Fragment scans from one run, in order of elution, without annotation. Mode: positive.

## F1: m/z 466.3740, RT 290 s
#m/z, intensidad
466.375, 100
286.268, 13
101.059, 9
270.238, 8
449.357, 7
464.358, 6
317.205, 6
212.234, 6
141.089, 6
230.194, 5
119.084, 5
256.001, 5
101.084, 5
195.094, 5
294.241, 5
274.183, 5
464.303, 5
464.404, 5
285.041, 5
463.830, 5
203.100, 5
155.147, 4

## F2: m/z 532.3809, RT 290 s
#m/z, intensidad
532.382, 100
364.190, 54
444.324, 29
243.119, 26
365.197, 13
89.058, 10
177.111, 10
356.279, 10
399.285, 9
445.325, 9
149.020, 8
288.138, 7
272.137, 7
400.303, 7
154.056, 6
483.176, 6
262.116, 5
125.059, 5
173.075, 5
363.180, 5
530.344, 5
387.246, 5

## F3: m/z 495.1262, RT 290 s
#m/z, intensidad
495.123, 100
344.314, 38
388.343, 29
300.284, 16
89.057, 8
389.346, 7
347.105, 6
241.176, 5
345.317, 5
210.107, 4
492.389, 4
383.199, 4
240.265, 4
304.020, 4
377.238, 4
131.073, 4
191.135, 4
340.267, 3
118.093, 3
212.230, 3
124.998, 3
168.106, 3

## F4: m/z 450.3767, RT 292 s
#m/z, intensidad
450.381, 100
256.258, 16
300.288, 13
199.122, 9
85.063, 8
388.349, 7
153.122, 7
101.066, 7
197.114, 7
253.103, 7
252.078, 6
359.173, 6
364.276, 6
176.093, 6
414.308, 6
133.086, 6
390.286, 6
375.220, 5
386.191, 5
409.156, 5
213.186, 5
393.169, 5

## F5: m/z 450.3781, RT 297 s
#m/z, intensidad
450.378, 100
212.236, 30
213.240, 3
133.083, 3
443.297, 2
191.128, 2
218.125, 2
254.246, 2
90.064, 2
391.094, 2
302.217, 1
406.707, 1
314.111, 1
344.317, 1
377.126, 1
448.368, 1
205.139, 1
299.202, 1
213.189, 1
103.069, 1
410.957, 1
118.083, 1

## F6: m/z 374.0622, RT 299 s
#m/z, intensidad
252.993, 100
118.056, 86
327.001, 60
329.014, 58
177.112, 39
176.995, 39
297.209, 33
268.222, 33
98.983, 31
267.173, 30
291.261, 30
318.264, 30
296.273, 29
288.144, 28
260.063, 28
242.169, 27
200.940, 26
216.141, 26
367.191, 26
164.107, 24
327.204, 23
119.929, 21

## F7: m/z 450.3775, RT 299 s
#m/z, intensidad
450.383, 100
407.326, 63
212.234, 57
201.162, 51
215.176, 20
217.191, 20
192.120, 20
205.098, 20
187.141, 18
337.862, 18
241.193, 17
364.220, 17
131.147, 17
389.206, 17
350.185, 16
141.943, 16
267.203, 16
235.166, 15
268.941, 15
119.081, 15
186.085, 15
238.218, 14

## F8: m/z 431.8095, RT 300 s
#m/z, intensidad
89.058, 100
228.121, 86
344.282, 35
430.286, 34
388.302, 32
187.146, 30
315.185, 29
334.745, 28
410.018, 28
181.100, 26
373.276, 26
321.231, 26
344.320, 25
317.233, 25
301.219, 24
429.766, 24
221.162, 23
412.282, 22
416.215, 22
354.256, 22
348.272, 21
415.072, 21

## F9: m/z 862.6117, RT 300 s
#m/z, intensidad
375.212, 100
376.228, 43
373.201, 41
750.762, 40
462.382, 30
376.154, 27
511.335, 26
789.248, 25
300.005, 22
287.998, 19
506.405, 19
661.405, 19
223.108, 19
819.580, 19
529.364, 18
656.327, 18
524.244, 18
859.492, 18
578.414, 18
187.141, 18
723.311, 17
281.110, 17

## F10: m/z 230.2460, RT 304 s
#m/z, intensidad
230.243, 100
164.110, 4
213.249, 4
173.150, 3
212.239, 2
175.153, 1

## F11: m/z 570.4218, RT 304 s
#m/z, intensidad
570.422, 100
553.391, 44
269.168, 11
183.173, 10
133.088, 7
177.112, 7
509.361, 6
269.230, 5
80.950, 5
554.396, 5
341.070, 5
532.298, 4
141.064, 4
165.160, 4
396.328, 4
178.105, 4
193.028, 4
197.125, 4
83.047, 4
95.083, 4
240.126, 4
89.056, 4

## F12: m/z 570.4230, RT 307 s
#m/z, intensidad
147.101, 100
193.047, 86
568.337, 56
133.088, 49
177.111, 44
123.069, 43
554.411, 40
560.865, 39
83.054, 37
207.055, 32
563.449, 30
375.016, 29
329.256, 28
435.735, 28
393.262, 28
89.057, 27
191.128, 27
306.157, 27
329.220, 27
463.257, 27
424.120, 26
311.192, 26

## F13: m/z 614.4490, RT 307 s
#m/z, intensidad
614.454, 100
183.176, 27
133.082, 25
605.410, 22
149.021, 22
599.152, 21
310.202, 18
131.071, 18
295.152, 16
387.155, 16
195.125, 16
114.094, 16
123.079, 16
577.125, 15
87.046, 15
612.369, 15
220.153, 15
191.133, 15
359.207, 15
324.086, 14
221.138, 14
245.079, 14

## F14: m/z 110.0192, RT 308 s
#m/z, intensidad
98.510, 100
89.503, 47
99.010, 19
91.174, 4

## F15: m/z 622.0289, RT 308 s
#m/z, intensidad
622.032, 100
620.412, 18
131.068, 16
89.056, 13
540.005, 12
619.397, 11
619.357, 11
287.946, 11
193.045, 10
204.080, 10
243.941, 10
241.940, 9
255.011, 9
87.079, 8
102.065, 8
237.072, 8
147.096, 8
280.070, 8
90.059, 7
415.152, 7
228.122, 7
267.937, 7

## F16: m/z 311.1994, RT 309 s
#m/z, intensidad
143.011, 100
98.985, 32
171.081, 25
237.123, 24
117.088, 23
215.150, 23
193.119, 21
104.878, 21
243.060, 20
295.192, 20
109.102, 20
171.121, 20
309.115, 19
137.092, 19
159.029, 19
113.129, 18
185.114, 18
209.112, 17
291.231, 17
271.250, 17
295.215, 17
259.200, 15

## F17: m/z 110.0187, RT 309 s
#m/z, intensidad
90.008, 100
98.012, 49
99.007, 12

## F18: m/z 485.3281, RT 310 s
#m/z, intensidad
485.322, 100
133.082, 20
439.328, 16
187.149, 14
483.298, 11
439.301, 10
177.161, 9
217.154, 9
425.249, 9
175.112, 9
245.186, 9
103.073, 9
355.263, 9
159.076, 9
461.130, 8
401.128, 8
401.196, 8
109.101, 8
456.185, 8
483.244, 8
123.092, 7
189.099, 7

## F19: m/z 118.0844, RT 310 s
#m/z, intensidad
118.084, 100
118.280, 4
118.336, 3

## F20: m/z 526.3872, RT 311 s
#m/z, intensidad
133.080, 100
509.365, 90
89.059, 78
169.108, 50
205.140, 47
161.119, 46
487.301, 45
241.178, 43
101.057, 42
193.044, 42
159.096, 41
270.220, 39
503.236, 39
143.105, 38
312.111, 37
237.087, 36
395.213, 36
113.094, 36
183.167, 35
235.042, 33
293.194, 32
102.065, 32

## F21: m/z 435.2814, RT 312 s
#m/z, intensidad
435.283, 100
417.267, 31
228.119, 27
121.037, 23
392.704, 20
139.042, 18
420.223, 13
332.181, 12
401.112, 10
197.135, 9
418.273, 9
224.165, 9
374.208, 9
420.285, 8
191.115, 8
398.156, 8
430.191, 7
120.082, 7
203.906, 7
261.248, 7
335.196, 6
327.133, 6

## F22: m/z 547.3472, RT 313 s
#m/z, intensidad
547.344, 100
545.328, 21
511.120, 19
528.359, 18
147.105, 18
116.082, 17
545.272, 16
89.054, 16
430.913, 15
347.149, 13
299.269, 13
235.153, 13
193.051, 12
205.025, 12
119.083, 12
345.109, 12
229.920, 12
148.099, 11
329.209, 11
329.139, 11
195.105, 11
504.363, 10

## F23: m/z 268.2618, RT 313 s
#m/z, intensidad
268.261, 100
169.047, 11
251.197, 11
121.121, 10
236.091, 10
223.200, 9
252.183, 9
155.069, 8
211.202, 8
221.000, 7
208.090, 7
94.067, 7
251.167, 5

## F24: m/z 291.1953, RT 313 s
#m/z, intensidad
245.185, 100
289.212, 28
226.828, 27
255.195, 25
182.104, 25
171.117, 24
289.193, 24
124.120, 23
233.161, 23
151.109, 21
173.094, 21
94.069, 19
197.125, 17
283.091, 17
227.186, 17
244.217, 16
133.101, 13
207.985, 11

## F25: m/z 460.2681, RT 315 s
#m/z, intensidad
119.083, 100
415.211, 83
460.269, 53
416.219, 35
135.080, 18
417.234, 13
281.133, 11
165.093, 10
120.089, 9
184.121, 9
89.057, 9
268.183, 8
101.057, 8
227.182, 8
251.143, 8
441.724, 8
457.222, 8
415.156, 8
172.851, 7
245.136, 7
229.167, 7
129.053, 7

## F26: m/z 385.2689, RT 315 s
#m/z, intensidad
185.090, 100
203.100, 38
385.272, 19
186.094, 12
383.242, 7
155.083, 7
175.110, 7
109.102, 6
141.110, 5
203.062, 5
293.210, 4
183.180, 4
348.081, 4
327.199, 4
329.209, 4
111.116, 4
149.016, 3
341.129, 3
203.140, 3
293.180, 3
363.278, 3
185.130, 3

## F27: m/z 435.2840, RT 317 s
#m/z, intensidad
435.284, 100
417.283, 30
433.752, 10
375.927, 9
397.193, 9
432.741, 9
147.086, 8
398.229, 8
107.086, 7
235.038, 7
157.079, 7
228.115, 7
402.758, 7
427.287, 7
261.227, 7
335.085, 7
196.131, 7
163.109, 6
369.275, 6
254.013, 6
419.266, 6
246.836, 6

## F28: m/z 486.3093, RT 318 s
#m/z, intensidad
406.352, 100
201.163, 57
293.188, 33
133.085, 32
407.350, 27
123.113, 24
407.320, 24
164.106, 23
177.131, 22
344.229, 22
212.231, 22
149.135, 21
121.105, 21
483.303, 21
231.172, 21
469.289, 20
432.530, 20
385.196, 18
199.143, 18
405.273, 18
362.317, 18
441.307, 17

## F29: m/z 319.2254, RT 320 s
#m/z, intensidad
303.193, 100
273.216, 95
274.232, 90
255.212, 51
317.236, 41
207.141, 38
171.114, 34
301.244, 34
317.171, 34
121.099, 33
212.910, 33
317.202, 33
193.127, 32
257.227, 32
203.135, 30
219.139, 29
247.165, 29
300.240, 28
302.215, 26
279.195, 25
300.196, 24
291.227, 23

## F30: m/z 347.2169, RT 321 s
#m/z, intensidad
347.219, 100
226.212, 14
345.217, 12
345.180, 10
332.285, 10
257.196, 8
189.121, 8
345.273, 7
302.175, 7
105.069, 6
327.151, 6
329.202, 5
249.145, 5
331.184, 5

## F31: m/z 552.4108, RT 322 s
#m/z, intensidad
358.294, 100
402.318, 95
552.403, 49
446.347, 48
314.266, 42
403.322, 41
490.373, 22
270.241, 19
447.350, 17
359.293, 14
534.395, 14
315.270, 11
509.382, 8
347.217, 7
371.237, 7
535.401, 7
415.300, 7
213.167, 6
177.131, 6
448.344, 6
537.396, 6
481.253, 6

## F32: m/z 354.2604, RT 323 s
#m/z, intensidad
354.259, 100
335.220, 10
337.238, 8
279.207, 8
273.221, 8
307.220, 7
245.226, 6
317.219, 6
193.117, 6
334.206, 6
227.177, 6
297.219, 6
204.111, 5
199.147, 5
335.249, 5
235.120, 5
334.258, 5
321.244, 5
308.229, 5
313.214, 5
183.169, 5
173.132, 4

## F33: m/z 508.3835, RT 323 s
#m/z, intensidad
358.294, 100
314.267, 52
402.322, 33
505.313, 31
508.380, 29
492.363, 25
270.238, 23
177.182, 23
403.298, 22
227.209, 20
475.373, 20
491.288, 19
505.359, 19
309.190, 18
90.063, 18
409.313, 18
437.339, 18
453.329, 17
163.128, 17
447.348, 17
359.302, 17
402.261, 17

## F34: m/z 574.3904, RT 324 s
#m/z, intensidad
574.386, 100
87.042, 11
430.764, 10
199.125, 10
199.058, 8
89.054, 8
396.247, 7
571.807, 7
164.114, 7
371.227, 7
557.346, 7
242.160, 6
103.078, 6
177.111, 6
216.021, 6
295.213, 6
131.104, 6
140.089, 6
237.077, 6
560.358, 6
263.115, 6
247.074, 6

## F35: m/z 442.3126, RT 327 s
#m/z, intensidad
442.318, 100
380.115, 27
277.141, 18
403.133, 17
379.139, 16
380.385, 15
151.085, 14
300.163, 14
395.299, 13
186.115, 13
193.913, 13
207.117, 13
285.129, 12
203.174, 11
398.133, 11
398.110, 11
89.056, 11
152.987, 11
218.077, 11
362.099, 11
191.024, 11
339.143, 10

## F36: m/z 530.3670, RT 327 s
#m/z, intensidad
530.362, 100
254.245, 26
357.190, 15
109.063, 15
263.143, 14
249.219, 14
208.091, 13
101.056, 13
511.346, 13
186.109, 12
136.054, 12
433.333, 12
323.132, 12
151.134, 12
324.256, 12
528.326, 12
163.093, 11
395.247, 11
171.138, 11
228.219, 11
254.128, 11
289.161, 11

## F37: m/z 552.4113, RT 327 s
#m/z, intensidad
226.213, 100
227.217, 61
254.215, 43
314.676, 37
509.376, 36
252.146, 32
231.142, 31
508.383, 31
287.169, 30
393.180, 30
165.090, 30
289.141, 29
425.294, 29
500.353, 28
287.190, 26
473.325, 26
160.083, 25
155.144, 24
118.081, 24
298.342, 24
269.227, 23
290.218, 23

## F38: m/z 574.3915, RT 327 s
#m/z, intensidad
574.393, 100
311.125, 92
289.141, 57
189.146, 20
571.867, 19
330.157, 19
572.336, 19
290.147, 19
540.366, 19
448.212, 18
234.138, 16
87.040, 16
163.034, 16
367.206, 16
303.172, 16
257.183, 16
133.079, 15
435.201, 15
437.232, 15
145.122, 14
271.202, 14
281.103, 14

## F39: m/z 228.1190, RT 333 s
#m/z, intensidad
228.116, 100
116.953, 22
188.086, 19
212.250, 19
217.100, 18
83.084, 17
135.113, 14

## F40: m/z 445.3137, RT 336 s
#m/z, intensidad
445.315, 100
443.316, 12
442.314, 10
401.942, 9
329.173, 8
133.086, 8
339.269, 7
223.149, 7
100.108, 7
321.134, 7
199.175, 6
421.186, 6
424.338, 6
386.188, 6
443.183, 6
400.221, 6
254.139, 5
251.193, 5
366.182, 5
263.141, 5
411.211, 5
415.241, 5

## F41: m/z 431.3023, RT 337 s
#m/z, intensidad
431.298, 100
270.216, 26
334.760, 21
428.337, 20
177.128, 20
85.068, 20
405.775, 19
136.115, 19
333.733, 18
312.131, 18
121.096, 16
376.145, 15
111.116, 15
238.212, 15
406.264, 15
159.108, 15
344.719, 15
424.233, 14
265.189, 14
391.193, 14
278.198, 14
414.301, 14

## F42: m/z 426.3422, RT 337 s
#m/z, intensidad
321.296, 100
409.309, 43
405.746, 33
283.177, 33
419.784, 30
133.081, 29
408.787, 29
89.058, 28
291.176, 25
225.111, 24
308.190, 24
308.703, 22
322.298, 20
401.691, 20
364.146, 19
119.082, 19
351.385, 18
321.116, 17
424.363, 17
305.154, 16
97.079, 16
245.130, 16

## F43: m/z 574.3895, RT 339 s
#m/z, intensidad
574.398, 100
147.102, 15
555.416, 12
572.424, 8
107.071, 8
381.225, 8
325.221, 7
539.346, 7
383.210, 7
252.156, 7
187.112, 7
394.212, 6
551.976, 6
275.121, 6
367.198, 6
385.176, 6
275.153, 6
113.131, 6
379.144, 6
420.763, 6
137.091, 6
208.171, 6

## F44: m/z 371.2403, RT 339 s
#m/z, intensidad
371.240, 100
188.015, 10
89.054, 9
142.937, 9
210.038, 8
145.095, 8
369.196, 8
353.155, 7
269.170, 7
208.119, 7
340.205, 7
305.247, 6
247.071, 6
263.191, 6
296.187, 6
369.254, 5
275.255, 5
329.201, 4
295.219, 4
109.095, 3
237.101, 3
369.306, 3

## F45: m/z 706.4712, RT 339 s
#m/z, intensidad
706.470, 100
133.085, 18
704.527, 15
703.435, 9
177.111, 8
227.128, 7
605.432, 7
383.217, 7
691.726, 7
391.258, 7
255.253, 7
209.095, 7
487.331, 7
532.352, 7
704.448, 7
525.244, 6
552.334, 6
371.132, 6
197.134, 6
239.158, 6
279.187, 6
668.342, 6

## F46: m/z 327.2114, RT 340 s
#m/z, intensidad
327.210, 100
297.186, 27
105.062, 26
282.143, 24
118.086, 23
285.120, 23
325.185, 22
239.177, 22
312.084, 22
285.291, 21
215.197, 21
205.155, 20
220.061, 20
268.924, 19
247.127, 19
252.123, 18
133.101, 16
215.808, 16
293.175, 16
290.216, 15
267.261, 5

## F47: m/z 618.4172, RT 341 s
#m/z, intensidad
618.416, 100
337.174, 18
259.203, 14
113.058, 14
183.115, 13
549.350, 12
231.103, 11
255.254, 11
611.260, 11
378.212, 10
243.131, 10
87.041, 10
303.232, 10
309.290, 10
467.312, 10
274.933, 10
239.199, 9
315.271, 9
103.071, 9
516.416, 9
101.056, 9
415.247, 9

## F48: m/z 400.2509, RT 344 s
#m/z, intensidad
319.276, 100
94.072, 53
367.185, 48
343.214, 47
131.085, 45
309.166, 39
383.248, 38
382.232, 37
313.165, 36
109.100, 35
133.081, 34
257.143, 31
275.148, 31
217.123, 31
252.229, 28
370.231, 28
320.235, 27
384.252, 27
95.084, 26
377.137, 26
335.039, 25
277.177, 24

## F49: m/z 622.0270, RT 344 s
#m/z, intensidad
622.029, 100
301.138, 24
297.203, 19
133.088, 14
475.982, 14
319.230, 11
483.285, 9
395.967, 9
331.947, 9
177.112, 9
477.974, 8
298.207, 8
539.998, 8
283.260, 8
403.312, 8
619.405, 7
337.188, 7
400.184, 7
124.076, 7
125.137, 7
365.154, 7
619.497, 7

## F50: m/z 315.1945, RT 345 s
#m/z, intensidad
315.191, 100
227.146, 57
145.105, 55
187.107, 55
271.201, 53
264.045, 48
215.132, 38
289.212, 37
299.192, 34
241.088, 31
269.193, 30
212.205, 28
271.221, 28
297.249, 27
91.054, 26
171.078, 25
188.151, 25
299.214, 24
109.100, 23
297.228, 23
192.182, 22
163.112, 22

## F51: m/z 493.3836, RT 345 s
#m/z, intensidad
493.379, 100
450.384, 52
451.388, 36
255.242, 33
215.143, 28
491.294, 27
212.234, 27
474.901, 19
89.062, 18
173.095, 18
261.177, 18
228.128, 18
256.239, 18
227.129, 17
409.171, 16
149.097, 15
159.103, 14
224.104, 14
351.206, 14
194.050, 13
229.199, 13
475.387, 13

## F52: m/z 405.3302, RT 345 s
#m/z, intensidad
405.333, 100
255.239, 64
363.340, 56
362.323, 45
285.227, 32
199.147, 29
133.085, 27
301.202, 24
231.159, 23
139.106, 23
381.108, 23
327.243, 22
212.215, 21
374.178, 21
383.161, 21
267.234, 20
388.294, 20
403.253, 19
365.153, 18
257.172, 18
343.226, 18
388.250, 17

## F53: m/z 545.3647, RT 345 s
#m/z, intensidad
545.363, 100
228.121, 35
133.084, 18
315.140, 18
500.354, 14
357.868, 11
267.122, 10
380.651, 10
543.367, 10
193.113, 10
227.152, 10
543.285, 10
261.296, 9
101.096, 9
327.209, 9
261.077, 9
503.322, 9
239.144, 9
458.274, 9
224.086, 9
225.117, 8
468.275, 8

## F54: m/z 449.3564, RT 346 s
#m/z, intensidad
406.355, 100
449.357, 84
212.231, 46
133.085, 33
85.083, 27
222.140, 27
412.166, 25
211.180, 25
91.071, 24
154.119, 23
141.170, 22
428.146, 22
301.177, 21
255.245, 21
363.128, 20
432.327, 20
408.146, 19
425.751, 19
346.698, 18
375.228, 18
91.052, 18
132.100, 17

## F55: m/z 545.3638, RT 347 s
#m/z, intensidad
228.118, 100
545.363, 47
339.192, 44
229.123, 25
207.121, 24
543.362, 19
293.198, 18
500.353, 16
507.292, 16
179.096, 15
228.150, 14
226.104, 14
240.168, 13
473.364, 13
503.321, 13
543.317, 12
264.239, 12
506.256, 12
222.111, 12
252.151, 12
317.219, 12
386.180, 12

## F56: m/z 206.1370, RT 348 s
#m/z, intensidad
206.136, 100
170.114, 14
148.056, 8
76.070, 7
133.086, 6
137.070, 6
102.055, 3

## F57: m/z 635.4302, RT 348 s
#m/z, intensidad
635.436, 100
319.229, 26
355.149, 12
559.373, 11
210.121, 11
317.205, 10
191.130, 10
325.217, 9
588.407, 9
121.100, 8
219.156, 8
267.168, 8
133.082, 8
119.100, 8
633.388, 7
222.141, 7
195.146, 7
272.090, 7
102.063, 7
383.157, 7
103.071, 6
251.049, 6

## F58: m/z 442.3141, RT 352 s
#m/z, intensidad
442.310, 100
363.307, 22
126.098, 8
402.211, 8
423.329, 6
340.246, 6
151.070, 6
343.222, 6
195.106, 5
440.355, 5
135.116, 5
275.077, 5
278.047, 5
179.106, 5
217.195, 5
212.201, 5
270.232, 5
144.071, 4
309.123, 4
363.156, 4
318.194, 4
200.124, 4

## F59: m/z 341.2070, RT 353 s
#m/z, intensidad
323.194, 100
341.203, 79
339.223, 39
191.137, 32
328.152, 28
189.170, 25
324.197, 25
327.076, 25
143.012, 25
279.099, 25
98.984, 23
339.654, 22
339.287, 22
255.237, 20
135.109, 17
213.241, 16
279.180, 16
223.120, 14
297.183, 14
163.073, 13
282.147, 13
123.116, 12

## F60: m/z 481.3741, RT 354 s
#m/z, intensidad
133.082, 100
385.317, 70
177.112, 64
147.119, 59
283.167, 50
217.100, 49
313.673, 45
471.814, 43
261.126, 39
233.069, 36
439.215, 36
474.301, 35
199.169, 34
428.196, 32
342.257, 32
199.101, 31
259.230, 31
308.292, 31
425.071, 31
127.148, 31
402.351, 29
481.371, 28

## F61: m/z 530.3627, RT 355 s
#m/z, intensidad
530.365, 100
528.413, 18
451.365, 17
189.039, 16
178.111, 14
177.109, 14
511.405, 13
311.709, 12
452.393, 11
203.191, 11
528.343, 11
209.145, 11
371.215, 11
341.193, 10
131.067, 10
222.138, 10
185.044, 9
342.217, 9
297.195, 9
429.241, 9
322.120, 9
127.152, 9

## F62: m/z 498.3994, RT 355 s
#m/z, intensidad
498.396, 100
133.085, 100
191.127, 73
171.063, 72
239.146, 70
481.362, 67
482.397, 57
117.091, 52
235.154, 49
455.322, 46
293.223, 45
355.146, 45
147.103, 43
191.180, 43
301.052, 41
329.247, 41
319.221, 40
437.246, 40
458.213, 40
343.298, 40
409.351, 39
229.214, 39

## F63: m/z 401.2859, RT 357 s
#m/z, intensidad
401.286, 100
341.209, 15
363.193, 3
208.120, 2
382.259, 2
101.071, 2
249.081, 2
356.201, 2
277.109, 2
355.229, 2
342.236, 2
264.099, 2
399.259, 2
342.182, 2
384.312, 2
319.224, 1
360.282, 1
361.199, 1
187.140, 1
341.407, 1
189.162, 1
289.277, 1

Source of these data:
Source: Homo sapiens
MS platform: maXis
Preparation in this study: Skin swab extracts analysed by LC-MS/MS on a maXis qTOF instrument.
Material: skin swab extract
Study: skin swabs
Keywords: skin swabs, lesions
Accession: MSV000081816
